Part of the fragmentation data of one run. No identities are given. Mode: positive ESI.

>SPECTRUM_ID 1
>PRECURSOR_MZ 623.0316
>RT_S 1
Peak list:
248.980 → 5
291.938 → 5
331.954 → 13
351.957 → 8
353.953 → 6
373.962 → 5
393.971 → 15
413.976 → 13
415.974 → 9
455.987 → 20
457.979 → 5
475.992 → 12
477.989 → 34
495.999 → 5
540.007 → 90
541.010 → 9
558.015 → 29
623.032 → 100

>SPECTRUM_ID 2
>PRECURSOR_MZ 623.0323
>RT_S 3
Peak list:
289.943 → 7
290.926 → 4
291.938 → 4
331.954 → 10
351.962 → 7
393.970 → 19
411.978 → 4
413.977 → 10
415.969 → 9
455.985 → 12
457.989 → 5
475.993 → 19
477.990 → 27
540.006 → 81
541.008 → 14
558.017 → 26
559.018 → 4
623.032 → 100

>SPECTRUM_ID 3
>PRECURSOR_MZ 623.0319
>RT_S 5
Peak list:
269.939 → 4
289.945 → 7
290.929 → 5
331.958 → 10
351.957 → 6
373.965 → 6
393.972 → 16
413.977 → 12
415.970 → 8
455.986 → 16
475.991 → 17
477.988 → 37
478.986 → 4
540.004 → 96
541.005 → 12
558.014 → 31
559.021 → 5
623.032 → 100

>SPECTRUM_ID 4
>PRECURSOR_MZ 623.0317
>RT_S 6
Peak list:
269.936 → 4
289.944 → 8
331.953 → 8
351.960 → 8
391.974 → 4
393.972 → 19
413.978 → 9
415.974 → 11
455.987 → 14
475.993 → 18
477.989 → 37
478.984 → 5
540.007 → 90
541.007 → 8
558.019 → 23
559.025 → 5
623.034 → 100

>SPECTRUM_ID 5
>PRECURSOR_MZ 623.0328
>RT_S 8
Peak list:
269.934 → 6
287.946 → 6
289.945 → 7
329.959 → 7
331.956 → 11
352.948 → 5
373.966 → 5
393.973 → 17
413.978 → 11
415.970 → 11
455.990 → 20
475.996 → 16
477.988 → 35
540.006 → 95
541.007 → 14
558.018 → 37
559.025 → 5
623.032 → 100

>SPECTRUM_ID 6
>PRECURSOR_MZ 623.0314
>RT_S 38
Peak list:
269.934 → 5
289.945 → 5
290.925 → 4
331.949 → 5
351.960 → 5
353.957 → 4
393.968 → 14
413.976 → 10
415.975 → 11
455.984 → 19
457.980 → 5
475.992 → 19
477.990 → 30
478.988 → 5
540.008 → 87
541.012 → 10
558.017 → 30
623.033 → 100

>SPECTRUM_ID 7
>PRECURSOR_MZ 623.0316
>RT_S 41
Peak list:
125.992 → 4
289.945 → 4
331.955 → 9
351.961 → 7
353.958 → 4
393.971 → 22
413.978 → 9
415.970 → 11
455.988 → 16
457.981 → 6
475.992 → 17
477.990 → 36
478.988 → 4
540.007 → 80
541.006 → 10
558.015 → 22
559.019 → 4
623.032 → 100

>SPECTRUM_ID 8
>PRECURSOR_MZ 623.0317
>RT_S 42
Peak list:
287.946 → 4
289.947 → 4
331.955 → 7
351.963 → 5
353.957 → 5
373.964 → 5
393.971 → 12
413.978 → 11
415.975 → 12
455.988 → 12
475.995 → 26
477.990 → 35
540.008 → 82
541.006 → 11
558.017 → 28
623.032 → 100

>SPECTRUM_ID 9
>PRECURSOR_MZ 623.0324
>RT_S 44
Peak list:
125.993 → 6
289.944 → 5
331.954 → 9
333.951 → 4
351.960 → 9
371.969 → 5
393.972 → 13
395.969 → 6
413.977 → 12
415.972 → 9
455.985 → 16
457.987 → 5
475.991 → 14
477.990 → 31
540.006 → 75
541.009 → 12
558.017 → 27
623.033 → 100

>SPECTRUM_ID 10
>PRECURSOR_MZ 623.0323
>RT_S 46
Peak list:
289.948 → 7
291.939 → 4
329.960 → 4
331.952 → 8
351.962 → 7
353.956 → 4
393.970 → 15
413.979 → 11
415.975 → 8
455.988 → 16
475.993 → 17
477.991 → 32
478.985 → 4
540.005 → 82
541.010 → 9
558.015 → 32
559.023 → 5
623.032 → 100

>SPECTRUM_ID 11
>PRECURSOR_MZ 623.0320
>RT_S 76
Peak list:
245.938 → 5
289.941 → 5
291.937 → 4
331.956 → 9
333.949 → 6
351.959 → 8
393.973 → 20
413.975 → 9
415.974 → 9
455.990 → 13
457.991 → 5
475.992 → 17
477.990 → 31
478.994 → 6
540.005 → 86
541.012 → 11
558.017 → 27
623.031 → 100

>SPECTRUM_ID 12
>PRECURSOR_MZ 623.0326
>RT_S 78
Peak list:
289.945 → 4
291.939 → 4
331.955 → 8
352.944 → 4
353.953 → 4
393.973 → 18
413.980 → 12
415.973 → 9
455.986 → 15
457.981 → 4
475.990 → 14
477.988 → 30
478.998 → 4
540.006 → 74
541.008 → 7
558.017 → 24
559.023 → 4
623.032 → 100

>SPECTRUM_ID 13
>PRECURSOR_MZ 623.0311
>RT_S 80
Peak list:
289.942 → 7
290.929 → 5
331.953 → 9
333.949 → 6
349.967 → 4
351.965 → 5
352.949 → 5
393.971 → 24
413.975 → 14
415.973 → 15
455.989 → 17
457.979 → 6
475.993 → 24
477.989 → 35
540.007 → 90
541.014 → 13
558.017 → 31
623.032 → 100

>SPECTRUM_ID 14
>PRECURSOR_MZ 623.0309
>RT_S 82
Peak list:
269.939 → 5
289.946 → 5
290.927 → 7
329.958 → 4
331.955 → 9
349.964 → 5
351.958 → 6
393.971 → 20
413.977 → 13
415.975 → 9
455.986 → 17
457.983 → 6
475.994 → 19
477.989 → 36
540.007 → 79
541.007 → 8
558.015 → 32
623.032 → 100

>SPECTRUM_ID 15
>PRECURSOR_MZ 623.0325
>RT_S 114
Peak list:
125.991 → 5
289.943 → 5
331.953 → 10
351.962 → 8
353.958 → 5
373.965 → 5
393.971 → 17
413.976 → 11
415.976 → 8
455.990 → 16
457.987 → 4
475.996 → 23
477.991 → 30
496.000 → 5
540.006 → 85
541.011 → 11
558.017 → 31
623.033 → 100

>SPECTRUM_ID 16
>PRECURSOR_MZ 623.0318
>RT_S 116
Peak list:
125.993 → 4
331.954 → 8
353.953 → 4
393.971 → 20
395.972 → 4
413.975 → 13
415.975 → 10
455.984 → 14
457.978 → 6
475.993 → 19
477.990 → 30
540.007 → 72
541.008 → 8
558.017 → 27
623.033 → 100

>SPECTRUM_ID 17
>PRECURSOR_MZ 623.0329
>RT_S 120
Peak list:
289.945 → 5
290.930 → 4
331.955 → 13
351.963 → 8
353.955 → 4
373.962 → 4
391.970 → 5
393.974 → 20
413.978 → 14
415.969 → 10
455.985 → 9
457.986 → 5
475.990 → 19
477.990 → 38
540.007 → 94
541.010 → 8
558.018 → 23
623.033 → 100

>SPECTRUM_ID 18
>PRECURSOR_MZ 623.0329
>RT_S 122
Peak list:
269.937 → 4
289.943 → 7
331.955 → 7
351.963 → 7
353.962 → 3
393.970 → 15
395.964 → 4
413.980 → 10
415.972 → 10
455.990 → 13
457.981 → 6
475.994 → 14
477.990 → 34
478.988 → 5
540.006 → 71
541.008 → 9
558.017 → 22
623.032 → 100

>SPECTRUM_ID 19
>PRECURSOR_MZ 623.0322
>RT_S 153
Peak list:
204.974 → 4
290.932 → 4
331.954 → 9
351.963 → 7
353.954 → 5
373.960 → 4
391.972 → 5
393.968 → 15
413.975 → 10
415.977 → 14
455.987 → 13
475.992 → 14
477.990 → 30
540.007 → 86
541.008 → 8
558.014 → 22
559.020 → 5
623.032 → 100

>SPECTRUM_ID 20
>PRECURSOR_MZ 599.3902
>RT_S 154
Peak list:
123.117 → 17
159.066 → 7
166.161 → 13
167.068 → 5
184.170 → 61
202.107 → 8
216.123 → 65
217.124 → 8
285.184 → 15
287.187 → 5
298.201 → 32
299.205 → 7
302.199 → 13
385.268 → 21
386.274 → 11
459.265 → 6
499.300 → 17
599.389 → 100

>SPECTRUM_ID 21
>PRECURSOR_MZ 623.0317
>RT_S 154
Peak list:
269.938 → 7
331.954 → 10
333.949 → 5
351.959 → 9
393.972 → 19
413.976 → 9
415.973 → 16
455.988 → 15
456.988 → 5
457.983 → 5
475.994 → 12
477.989 → 29
540.006 → 100
541.007 → 12
558.018 → 30
623.031 → 100

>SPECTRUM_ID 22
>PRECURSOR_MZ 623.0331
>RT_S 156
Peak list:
287.946 → 5
289.944 → 5
309.950 → 5
331.956 → 9
351.961 → 7
393.973 → 18
395.969 → 6
413.978 → 12
415.971 → 9
455.986 → 16
457.984 → 9
475.994 → 16
477.990 → 36
540.006 → 98
541.009 → 8
558.017 → 24
559.019 → 5
623.030 → 100

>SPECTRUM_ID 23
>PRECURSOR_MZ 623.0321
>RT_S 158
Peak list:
269.940 → 5
289.943 → 8
329.956 → 4
331.954 → 10
351.964 → 5
393.972 → 16
413.977 → 9
415.974 → 8
416.964 → 4
455.987 → 11
457.982 → 5
475.992 → 18
477.990 → 28
540.006 → 73
541.010 → 7
558.016 → 26
559.019 → 5
623.033 → 100

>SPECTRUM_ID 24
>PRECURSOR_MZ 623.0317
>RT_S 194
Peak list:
269.936 → 4
331.956 → 10
351.959 → 7
391.975 → 4
393.969 → 15
395.970 → 5
413.973 → 13
415.974 → 13
455.986 → 11
475.993 → 20
477.991 → 32
540.006 → 90
541.015 → 13
558.018 → 25
623.033 → 100

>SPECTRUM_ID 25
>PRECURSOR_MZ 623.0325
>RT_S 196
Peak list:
290.930 → 4
291.940 → 7
331.958 → 7
351.962 → 6
393.973 → 14
395.966 → 5
413.976 → 12
415.973 → 13
455.988 → 10
457.981 → 4
475.992 → 17
477.989 → 28
478.989 → 4
494.008 → 4
540.005 → 87
541.013 → 7
558.015 → 24
623.033 → 100

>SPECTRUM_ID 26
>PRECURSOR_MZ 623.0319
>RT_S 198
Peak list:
223.096 → 4
290.927 → 3
329.963 → 3
331.956 → 7
351.960 → 4
393.970 → 10
413.981 → 7
415.973 → 14
455.988 → 15
456.995 → 3
457.984 → 6
475.995 → 12
477.993 → 21
478.982 → 5
540.008 → 62
541.014 → 6
558.015 → 21
623.032 → 100

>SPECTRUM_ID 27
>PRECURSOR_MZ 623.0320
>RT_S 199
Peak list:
125.993 → 5
289.941 → 6
329.962 → 4
331.951 → 4
351.180 → 4
351.961 → 10
393.971 → 18
413.977 → 15
415.979 → 7
455.990 → 18
475.996 → 18
476.996 → 5
477.990 → 28
540.005 → 80
541.011 → 9
558.015 → 27
559.020 → 4
623.035 → 100

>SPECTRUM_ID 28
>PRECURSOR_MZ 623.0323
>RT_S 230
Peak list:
137.057 → 5
181.083 → 6
251.127 → 7
269.934 → 6
289.944 → 5
331.955 → 8
351.959 → 9
393.970 → 25
413.981 → 17
415.976 → 10
455.988 → 14
457.988 → 6
475.994 → 18
477.987 → 38
540.005 → 93
541.003 → 10
558.017 → 34
623.030 → 100

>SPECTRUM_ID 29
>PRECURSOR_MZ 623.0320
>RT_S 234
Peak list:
123.042 → 8
197.084 → 6
269.938 → 5
289.943 → 10
351.963 → 6
393.971 → 18
413.977 → 14
415.974 → 7
455.988 → 11
457.983 → 8
475.991 → 16
477.990 → 32
478.989 → 5
540.007 → 84
541.010 → 8
558.017 → 28
559.025 → 5
623.031 → 100

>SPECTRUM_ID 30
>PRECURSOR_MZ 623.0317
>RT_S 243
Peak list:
123.081 → 5
287.942 → 6
289.939 → 8
292.922 → 5
311.947 → 5
331.952 → 9
351.958 → 8
385.091 → 7
393.971 → 20
413.978 → 13
415.975 → 6
455.983 → 13
475.995 → 20
477.994 → 28
540.008 → 88
541.009 → 15
558.018 → 33
623.034 → 100

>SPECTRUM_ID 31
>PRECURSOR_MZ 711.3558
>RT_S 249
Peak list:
109.066 → 5
123.043 → 9
123.082 → 6
137.056 → 13
179.067 → 5
181.086 → 12
205.084 → 6
209.079 → 9
221.116 → 4
237.113 → 9
253.101 → 6
277.175 → 6
349.173 → 9
365.161 → 6
367.174 → 100
368.176 → 21
369.184 → 13
381.188 → 4

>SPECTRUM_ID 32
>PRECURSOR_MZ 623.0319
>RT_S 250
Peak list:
123.042 → 8
209.079 → 10
269.936 → 5
287.949 → 6
289.949 → 6
331.956 → 14
351.956 → 6
373.963 → 5
393.969 → 17
413.975 → 11
415.973 → 13
455.990 → 16
475.995 → 22
477.991 → 29
540.007 → 97
541.009 → 14
558.014 → 27
623.033 → 100

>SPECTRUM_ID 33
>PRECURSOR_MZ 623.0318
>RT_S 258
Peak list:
209.078 → 5
277.107 → 5
277.175 → 6
279.119 → 7
289.944 → 5
331.951 → 11
351.959 → 8
369.189 → 7
393.972 → 14
413.979 → 11
415.974 → 11
455.984 → 9
475.989 → 17
477.991 → 23
540.008 → 76
541.012 → 9
558.018 → 19
623.033 → 100

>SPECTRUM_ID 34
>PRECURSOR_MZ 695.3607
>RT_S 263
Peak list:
209.191 → 7
237.186 → 7
255.198 → 12
256.201 → 3
265.180 → 5
279.195 → 4
283.192 → 16
284.195 → 4
293.174 → 3
311.188 → 6
323.183 → 4
329.197 → 4
349.163 → 4
351.180 → 7
369.190 → 100
370.192 → 25
381.190 → 4

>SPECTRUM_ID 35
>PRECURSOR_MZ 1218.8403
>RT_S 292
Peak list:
174.160 → 4
194.156 → 3
222.149 → 8
223.158 → 2
344.266 → 3
435.280 → 3
546.345 → 3
564.366 → 5
631.403 → 15
632.414 → 9
649.415 → 13
650.418 → 7
762.503 → 9
763.506 → 8
875.581 → 7
876.597 → 3
960.642 → 6
1218.840 → 100

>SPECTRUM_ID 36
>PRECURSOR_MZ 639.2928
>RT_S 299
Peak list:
123.042 → 23
136.041 → 38
137.055 → 20
146.023 → 69
177.067 → 100
209.078 → 14
237.110 → 14
252.069 → 27
278.994 → 13
279.117 → 13
280.061 → 45
281.068 → 24
290.991 → 22
295.147 → 13
309.002 → 44
309.129 → 18
335.146 → 17
353.156 → 15

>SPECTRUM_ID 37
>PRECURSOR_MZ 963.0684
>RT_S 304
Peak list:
296.197 → 17
355.199 → 40
408.224 → 9
409.281 → 11
440.252 → 43
441.254 → 17
454.267 → 14
537.333 → 11
653.366 → 35
654.364 → 14
665.397 → 12
738.417 → 28
739.417 → 11
816.496 → 100
817.498 → 43
818.504 → 10
823.469 → 36
824.473 → 17

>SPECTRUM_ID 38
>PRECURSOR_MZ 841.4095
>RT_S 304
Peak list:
99.044 → 4
123.042 → 4
137.059 → 4
145.050 → 4
195.099 → 5
197.078 → 3
203.182 → 7
211.098 → 4
219.113 → 100
220.117 → 11
223.089 → 3
235.131 → 4
237.113 → 4
239.091 → 4
841.415 → 17

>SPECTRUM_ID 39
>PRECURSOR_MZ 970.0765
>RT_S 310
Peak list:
270.143 → 14
296.198 → 16
355.198 → 51
454.265 → 76
455.270 → 22
456.274 → 8
537.343 → 10
582.331 → 10
665.396 → 12
667.377 → 32
668.380 → 14
752.427 → 36
753.430 → 15
816.495 → 100
817.499 → 52
818.507 → 14
837.480 → 36
838.485 → 21

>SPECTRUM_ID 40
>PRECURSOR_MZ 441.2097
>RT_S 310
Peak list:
102.092 → 7
283.263 → 53
284.267 → 12
300.291 → 16
301.291 → 4
340.322 → 100
341.325 → 23

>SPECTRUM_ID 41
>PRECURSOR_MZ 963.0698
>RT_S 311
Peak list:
270.142 → 22
282.180 → 20
355.199 → 50
356.197 → 11
395.262 → 11
454.268 → 75
455.271 → 27
456.275 → 10
523.322 → 13
582.326 → 14
667.378 → 35
668.377 → 16
752.430 → 31
802.480 → 100
803.482 → 48
804.482 → 11
837.482 → 46
838.483 → 18

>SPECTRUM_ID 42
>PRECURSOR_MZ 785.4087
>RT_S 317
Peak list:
123.042 → 17
137.059 → 14
164.080 → 10
179.105 → 8
184.075 → 27
197.081 → 13
209.081 → 9
211.093 → 8
267.119 → 8
295.152 → 11
351.179 → 8
365.195 → 8
369.190 → 62
370.192 → 8
439.210 → 100
440.214 → 34
751.620 → 17
785.400 → 19

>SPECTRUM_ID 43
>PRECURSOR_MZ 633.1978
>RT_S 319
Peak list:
106.042 → 13
115.989 → 13
123.042 → 13
136.040 → 100
137.057 → 11
177.069 → 13
181.083 → 10
241.008 → 22
243.006 → 9
255.122 → 8
274.999 → 20
276.995 → 9
287.000 → 30
288.006 → 8
288.995 → 22
305.011 → 25
307.006 → 20
330.165 → 9

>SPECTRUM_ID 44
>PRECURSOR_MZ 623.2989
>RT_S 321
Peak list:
123.042 → 11
146.024 → 100
177.066 → 95
209.079 → 9
236.072 → 32
237.077 → 8
264.065 → 46
265.069 → 10
331.953 → 11
393.971 → 12
413.976 → 9
415.970 → 9
455.981 → 13
476.004 → 11
477.990 → 28
540.006 → 61
541.006 → 10
558.019 → 28

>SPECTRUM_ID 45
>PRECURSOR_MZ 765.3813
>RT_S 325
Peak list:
123.041 → 8
151.038 → 5
181.082 → 7
193.082 → 7
197.082 → 8
207.100 → 7
209.079 → 5
221.080 → 6
237.110 → 8
255.125 → 7
281.134 → 6
283.119 → 5
349.166 → 10
439.210 → 100
440.214 → 30
441.220 → 8
763.382 → 6
765.392 → 5

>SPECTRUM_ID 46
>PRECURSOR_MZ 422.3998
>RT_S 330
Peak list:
85.104 → 3
97.064 → 5
102.091 → 21
123.041 → 3
123.080 → 3
133.100 → 3
137.058 → 3
195.101 → 4
283.263 → 39
284.272 → 6
340.322 → 100
341.327 → 17

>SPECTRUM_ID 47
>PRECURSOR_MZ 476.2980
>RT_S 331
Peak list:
99.043 → 7
111.044 → 7
123.040 → 10
123.081 → 10
131.070 → 6
135.081 → 5
137.056 → 5
169.087 → 10
179.069 → 8
179.104 → 8
181.083 → 7
183.065 → 6
211.095 → 7
364.167 → 11
378.224 → 22
473.345 → 100
474.345 → 79
476.299 → 83

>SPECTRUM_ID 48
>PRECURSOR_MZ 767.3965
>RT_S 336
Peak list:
351.178 → 16
439.210 → 100
440.214 → 28
441.215 → 4
767.398 → 3

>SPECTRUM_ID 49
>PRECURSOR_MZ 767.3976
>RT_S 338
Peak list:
123.041 → 14
123.081 → 12
137.058 → 9
139.075 → 7
181.085 → 9
195.096 → 8
197.078 → 8
209.078 → 9
237.114 → 12
329.161 → 11
351.179 → 9
367.173 → 8
369.190 → 7
381.183 → 6
425.218 → 8
439.210 → 100
440.218 → 23
441.210 → 7

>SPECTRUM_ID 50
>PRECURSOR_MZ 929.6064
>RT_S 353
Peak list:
123.043 → 9
123.079 → 4
181.084 → 8
195.101 → 4
197.076 → 5
211.091 → 5
237.109 → 4
255.121 → 6
279.159 → 4
323.152 → 5
367.178 → 4
474.284 → 39
475.213 → 6
475.287 → 18
476.300 → 100
477.302 → 19
481.212 → 5
543.337 → 13

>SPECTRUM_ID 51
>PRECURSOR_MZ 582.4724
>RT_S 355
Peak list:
102.091 → 7
123.043 → 8
123.118 → 22
137.060 → 8
209.079 → 7
211.096 → 8
223.095 → 8
237.111 → 8
283.116 → 6
295.154 → 6
311.147 → 6
311.296 → 34
312.299 → 10
323.144 → 7
368.353 → 100
369.355 → 29
394.368 → 8
582.471 → 24

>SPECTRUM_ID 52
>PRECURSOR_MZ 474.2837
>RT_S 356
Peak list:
107.085 → 9
115.077 → 12
121.064 → 11
123.041 → 12
123.119 → 9
125.058 → 9
137.058 → 13
139.078 → 16
163.113 → 12
173.134 → 14
181.085 → 13
183.068 → 9
185.080 → 11
191.108 → 11
197.078 → 13
255.123 → 16
418.219 → 12
474.284 → 100

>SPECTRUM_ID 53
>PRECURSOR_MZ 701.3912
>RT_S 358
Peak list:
191.180 → 8
209.190 → 75
210.194 → 11
237.187 → 25
247.171 → 14
255.196 → 53
256.201 → 12
265.181 → 100
266.185 → 19
275.165 → 6
283.190 → 48
284.192 → 9
293.175 → 44
294.180 → 11
309.188 → 6
311.186 → 9
326.201 → 10
327.198 → 31

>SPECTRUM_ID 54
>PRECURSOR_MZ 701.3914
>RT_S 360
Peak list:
123.042 → 9
191.179 → 10
209.190 → 88
210.194 → 12
237.185 → 33
247.170 → 11
255.196 → 68
256.198 → 11
265.179 → 100
266.183 → 24
283.191 → 58
284.193 → 11
293.176 → 50
294.178 → 11
309.188 → 9
326.202 → 9
327.198 → 40
328.202 → 10

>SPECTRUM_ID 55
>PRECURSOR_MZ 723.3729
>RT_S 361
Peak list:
123.042 → 12
137.057 → 10
181.085 → 7
193.085 → 6
197.079 → 6
209.078 → 6
237.110 → 7
253.109 → 6
323.184 → 9
351.179 → 100
352.183 → 21
369.190 → 17
377.171 → 13
395.187 → 10
523.193 → 8
720.425 → 24
721.436 → 15
721.505 → 65

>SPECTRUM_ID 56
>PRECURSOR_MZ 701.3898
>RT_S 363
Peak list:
123.042 → 36
137.058 → 21
181.083 → 20
193.083 → 19
197.079 → 16
209.191 → 78
210.193 → 18
237.185 → 27
255.123 → 15
255.196 → 49
265.180 → 100
266.182 → 15
267.122 → 15
283.190 → 60
293.175 → 46
327.197 → 23
341.158 → 17
369.300 → 14

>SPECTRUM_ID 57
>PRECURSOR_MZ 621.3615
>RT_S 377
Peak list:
123.042 → 3
137.056 → 2
181.084 → 3
237.109 → 3
255.124 → 3
267.121 → 2
279.125 → 2
393.974 → 2
455.993 → 2
477.987 → 6
519.295 → 5
521.307 → 6
522.312 → 2
540.004 → 12
558.018 → 5
565.300 → 2
619.438 → 5
621.362 → 100

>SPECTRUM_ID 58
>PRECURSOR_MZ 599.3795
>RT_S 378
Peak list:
123.041 → 26
123.080 → 19
169.051 → 29
209.080 → 25
230.117 → 43
232.133 → 76
233.136 → 20
248.127 → 19
276.123 → 100
277.131 → 23
294.135 → 35
295.145 → 25
304.117 → 39
322.130 → 79
323.137 → 20
378.191 → 28
546.301 → 49
548.319 → 72

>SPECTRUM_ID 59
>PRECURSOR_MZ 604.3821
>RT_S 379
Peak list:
546.304 → 7
547.306 → 3
548.319 → 8
549.325 → 3
602.366 → 57
604.382 → 100

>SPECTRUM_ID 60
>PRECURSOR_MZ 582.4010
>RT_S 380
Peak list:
123.042 → 14
137.057 → 9
179.035 → 32
181.083 → 9
209.077 → 20
230.118 → 100
231.121 → 16
232.134 → 18
233.137 → 10
246.113 → 10
260.093 → 9
274.111 → 11
276.124 → 41
277.127 → 10
295.153 → 12
302.102 → 44
320.115 → 13
332.188 → 10

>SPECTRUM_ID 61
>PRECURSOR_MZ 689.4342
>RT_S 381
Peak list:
123.043 → 10
137.057 → 6
181.086 → 6
197.078 → 4
237.111 → 4
253.103 → 3
255.120 → 4
295.154 → 5
329.158 → 10
353.175 → 6
369.191 → 5
385.182 → 4
435.282 → 4
629.417 → 6
630.414 → 5
633.375 → 4
634.383 → 4
689.433 → 100

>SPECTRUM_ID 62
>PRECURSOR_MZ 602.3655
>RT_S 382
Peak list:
97.063 → 35
181.083 → 58
183.064 → 30
195.099 → 65
197.077 → 69
209.080 → 46
223.094 → 26
237.107 → 26
253.105 → 27
255.119 → 25
279.121 → 26
313.161 → 34
323.146 → 35
329.155 → 44
341.154 → 26
543.380 → 67
548.320 → 27
602.368 → 100

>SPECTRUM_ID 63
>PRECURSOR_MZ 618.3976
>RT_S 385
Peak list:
123.042 → 3
137.057 → 2
183.065 → 2
195.100 → 3
197.079 → 2
255.121 → 2
329.160 → 4
369.172 → 2
477.994 → 3
540.011 → 5
558.015 → 3
560.319 → 4
562.334 → 8
563.337 → 3
615.440 → 2
616.382 → 27
616.452 → 2
618.398 → 100

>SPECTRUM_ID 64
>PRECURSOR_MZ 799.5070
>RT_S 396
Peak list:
123.043 → 4
137.058 → 3
151.073 → 6
179.068 → 2
181.085 → 3
184.072 → 3
193.082 → 2
219.126 → 3
237.110 → 3
279.156 → 7
360.212 → 2
407.241 → 42
408.244 → 10
488.298 → 32
489.302 → 8
663.407 → 12
664.411 → 5
799.508 → 100

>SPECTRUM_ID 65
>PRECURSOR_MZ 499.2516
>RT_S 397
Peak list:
121.063 → 28
123.042 → 100
137.059 → 47
179.068 → 30
179.104 → 24
181.085 → 77
195.099 → 67
209.081 → 47
235.130 → 35
237.110 → 57
237.149 → 23
239.120 → 23
251.123 → 38
255.121 → 54
267.125 → 44
281.133 → 24
295.153 → 46
311.145 → 29

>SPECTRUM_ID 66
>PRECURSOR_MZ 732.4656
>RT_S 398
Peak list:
602.332 → 1
674.384 → 1
676.403 → 5
677.408 → 2
730.451 → 9
732.466 → 100

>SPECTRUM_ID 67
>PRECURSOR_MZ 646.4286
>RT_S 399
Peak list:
137.058 → 5
197.082 → 5
223.097 → 16
234.148 → 8
255.121 → 6
279.158 → 6
280.159 → 8
320.149 → 9
329.155 → 7
472.271 → 10
532.288 → 7
584.392 → 22
585.391 → 7
586.406 → 8
587.412 → 5
593.331 → 8
644.413 → 100
646.428 → 43

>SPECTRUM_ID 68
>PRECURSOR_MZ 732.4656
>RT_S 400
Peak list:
674.391 → 4
676.403 → 5
677.410 → 2
730.451 → 65
732.465 → 100

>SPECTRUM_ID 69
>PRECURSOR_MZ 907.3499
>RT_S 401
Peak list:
123.043 → 36
137.057 → 23
195.102 → 25
197.078 → 23
209.077 → 23
251.124 → 19
253.105 → 15
255.122 → 21
267.121 → 14
323.113 → 17
329.155 → 14
369.189 → 17
477.323 → 19
558.376 → 22
646.424 → 15
651.410 → 50
652.412 → 22
907.353 → 100

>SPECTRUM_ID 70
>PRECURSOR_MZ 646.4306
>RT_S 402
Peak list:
123.042 → 6
137.057 → 6
216.138 → 6
255.121 → 6
262.144 → 11
280.154 → 14
329.158 → 6
341.159 → 6
414.264 → 8
474.285 → 12
475.286 → 7
526.385 → 6
534.301 → 8
586.407 → 25
587.411 → 10
590.405 → 6
644.414 → 18
646.430 → 100

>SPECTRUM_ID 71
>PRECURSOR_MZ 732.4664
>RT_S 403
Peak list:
123.042 → 14
137.056 → 6
197.078 → 6
209.078 → 6
221.118 → 5
237.111 → 6
251.126 → 5
255.120 → 7
267.120 → 4
269.136 → 5
277.107 → 5
279.122 → 13
329.157 → 7
385.183 → 5
477.321 → 50
478.323 → 14
730.446 → 22
732.468 → 100

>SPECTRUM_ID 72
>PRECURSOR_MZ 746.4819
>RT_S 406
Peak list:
123.042 → 5
137.057 → 3
181.085 → 4
197.079 → 4
209.080 → 3
255.123 → 4
295.152 → 4
300.159 → 3
318.170 → 9
329.157 → 3
663.408 → 5
663.498 → 4
684.443 → 7
685.474 → 11
686.477 → 6
690.413 → 4
744.465 → 100
746.481 → 76

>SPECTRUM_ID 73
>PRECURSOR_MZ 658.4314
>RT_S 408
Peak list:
228.139 → 6
246.150 → 9
256.132 → 3
274.145 → 11
279.158 → 8
289.144 → 9
292.155 → 22
293.159 → 3
310.165 → 6
317.138 → 7
374.159 → 4
391.213 → 5
486.284 → 8
546.305 → 7
598.409 → 20
599.412 → 7
607.348 → 8
658.429 → 100

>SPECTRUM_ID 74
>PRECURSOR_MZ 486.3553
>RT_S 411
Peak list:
123.041 → 12
137.058 → 6
165.048 → 3
181.084 → 7
183.064 → 4
195.100 → 5
197.078 → 6
209.079 → 12
223.093 → 3
235.130 → 3
237.113 → 3
255.122 → 7
262.106 → 8
267.125 → 3
283.115 → 3
374.231 → 38
375.234 → 8
486.355 → 100

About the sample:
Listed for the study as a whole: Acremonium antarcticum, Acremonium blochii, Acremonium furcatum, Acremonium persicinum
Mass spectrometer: impact HD
Preparation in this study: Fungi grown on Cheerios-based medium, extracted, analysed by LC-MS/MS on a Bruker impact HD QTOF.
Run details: method: LC-MS/MS, Bruker impact HD; medium: Cheerios-based medium
Study: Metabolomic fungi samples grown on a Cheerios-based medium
